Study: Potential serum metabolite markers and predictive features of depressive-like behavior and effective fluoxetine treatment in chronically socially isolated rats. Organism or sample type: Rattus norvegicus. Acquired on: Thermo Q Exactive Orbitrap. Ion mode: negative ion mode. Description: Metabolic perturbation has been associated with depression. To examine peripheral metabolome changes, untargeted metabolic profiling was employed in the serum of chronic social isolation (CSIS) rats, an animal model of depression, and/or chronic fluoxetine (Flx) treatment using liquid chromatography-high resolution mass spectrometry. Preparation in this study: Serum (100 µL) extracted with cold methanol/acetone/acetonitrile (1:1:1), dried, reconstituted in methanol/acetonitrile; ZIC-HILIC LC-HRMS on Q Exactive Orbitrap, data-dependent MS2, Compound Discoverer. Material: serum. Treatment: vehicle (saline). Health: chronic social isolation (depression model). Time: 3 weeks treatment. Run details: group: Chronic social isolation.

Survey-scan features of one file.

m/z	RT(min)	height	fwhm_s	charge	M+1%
164.8370	10.46	3.0e5	16	-	-
82.9545	10.46	2.9e5	17	-	-
136.8643	10.46	2.7e5	17	-	-
232.9313	10.46	2.4e5	23	1	17
187.8617	10.46	2.1e5	10	-	-
229.9373	10.46	1.3e5	20	-	-
189.8588	10.46	1.3e5	10	-	-
192.9893	10.46	1.2e5	13	-	-
84.9517	10.46	1.0e5	17	-	-
170.8341	10.46	9.0e4	13	-	-
186.9346	10.46	8.4e4	23	-	-
141.8690	10.46	7.9e4	10	-	-
390.8702	10.46	6.2e4	23	-	-
146.9242	10.46	6.1e4	17	-	-
168.8372	10.46	5.9e4	13	-	-
362.8752	10.46	5.2e4	17	-	-
138.8612	10.46	5.1e4	13	-	-
203.9372	10.46	4.6e4	23	-	-
159.8796	10.46	4.5e4	10	-	-
248.9218	10.46	4.1e4	17	-	-
161.8768	10.46	3.9e4	10	-	-
166.8341	10.46	2.6e4	13	-	-
148.9921	10.46	2.1e4	17	-	-
185.9481	10.46	2.1e4	20	-	-
187.0983	10.46	2.0e4	26	-	-
170.8719	10.46	1.9e4	16	-	-
185.0130	10.46	1.6e4	16	-	-
229.1193	10.46	1.6e4	23	-	-
197.0229	10.46	1.6e4	20	-	-
194.0828	10.46	1.6e4	43	-	-
77.0157	10.46	1.5e4	26	-	-
235.9263	10.51	5.3e5	10	-	-
132.0678	10.51	3.3e5	13	-	-
98.9500	10.51	2.6e5	20	-	-
229.9526	10.51	1.3e5	17	-	-
233.9301	10.51	1.0e5	17	-	-
192.9294	10.51	1.0e5	13	-	-
146.9671	10.51	8.0e4	20	-	-
89.0346	10.51	6.5e4	29	-	-
189.9323	10.51	5.4e4	17	-	-
245.9473	10.51	5.0e4	17	-	-
157.9322	10.51	4.5e4	17	-	-
96.9610	10.51	4.1e4	20	-	-
188.9426	10.51	4.0e4	17	-	-
92.9755	10.51	3.8e4	72	-	-
142.9451	10.51	3.6e4	23	-	-
249.9421	10.51	3.0e4	13	-	-
138.0208	10.51	2.8e4	26	-	-
129.9375	10.51	2.7e4	26	-	-
145.9428	10.51	2.0e4	20	-	-
211.1092	10.51	2.0e4	20	-	-
175.9427	10.51	1.9e4	20	-	-
145.9321	10.51	1.6e4	13	-	-
115.0162	10.51	9.4e3	23	-	-
99.9267	10.57	5.0e5	13	-	-
188.9503	10.57	2.7e5	13	-	-
86.0001	10.57	2.4e5	20	-	-
171.9478	10.57	2.2e5	13	-	-
173.9633	10.57	2.1e5	13	-	-
136.8927	10.57	2.1e5	10	-	-
101.9348	10.57	1.9e5	13	-	-
111.0214	10.57	1.7e5	13	-	-
155.9530	10.57	1.5e5	13	-	-
244.9682	10.57	1.4e5	13	-	-
89.0212	10.57	1.3e5	20	-	-
145.9247	10.57	1.2e5	13	-	-
194.9064	10.57	1.2e5	13	-	-
303.0832	10.57	1.2e5	10	-	-
117.9300	10.57	9.7e4	16	-	-
201.9581	10.57	8.9e4	13	-	-
278.1243	10.57	8.7e4	20	-	-
221.0126	10.57	8.4e4	26	-	-
241.9738	10.57	8.1e4	13	-	-
83.0255	10.57	7.4e4	59	-	-
203.0180	10.57	6.5e4	13	-	-
254.0342	10.57	6.4e4	17	-	-
128.9300	10.57	5.9e4	23	-	-
114.9353	10.57	5.3e4	16	-	-
246.9779	10.57	5.3e4	13	-	-
127.9583	10.57	2.6e4	13	-	-
84.9391	10.57	2.0e4	20	-	-
134.0007	10.57	1.9e4	29	-	-
235.9540	10.57	1.9e4	13	-	-
73.9707	10.62	1.1e5	75	-	-
191.0568	10.62	4.3e4	29	-	-
247.0435	10.62	3.2e4	13	-	-
174.9568	10.62	2.9e4	26	-	-
124.0416	10.62	1.7e4	29	-	-
245.1142	10.68	9.9e4	13	-	-
140.0364	10.68	2.5e4	29	-	-
109.0420	10.68	1.4e4	20	-	-
110.0009	10.68	1.1e4	26	-	-
190.9292	10.73	5.3e5	13	-	-
146.9397	10.73	2.2e5	13	-	-
618.2766	10.73	5.3e4	16	-	-
274.8897	10.73	4.8e4	16	-	-
309.0229	10.73	2.8e4	26	-	-
625.9106	10.78	4.8e5	10	-	-
374.0261	10.78	4.1e5	10	-	-
89.0224	10.78	3.0e5	36	-	-
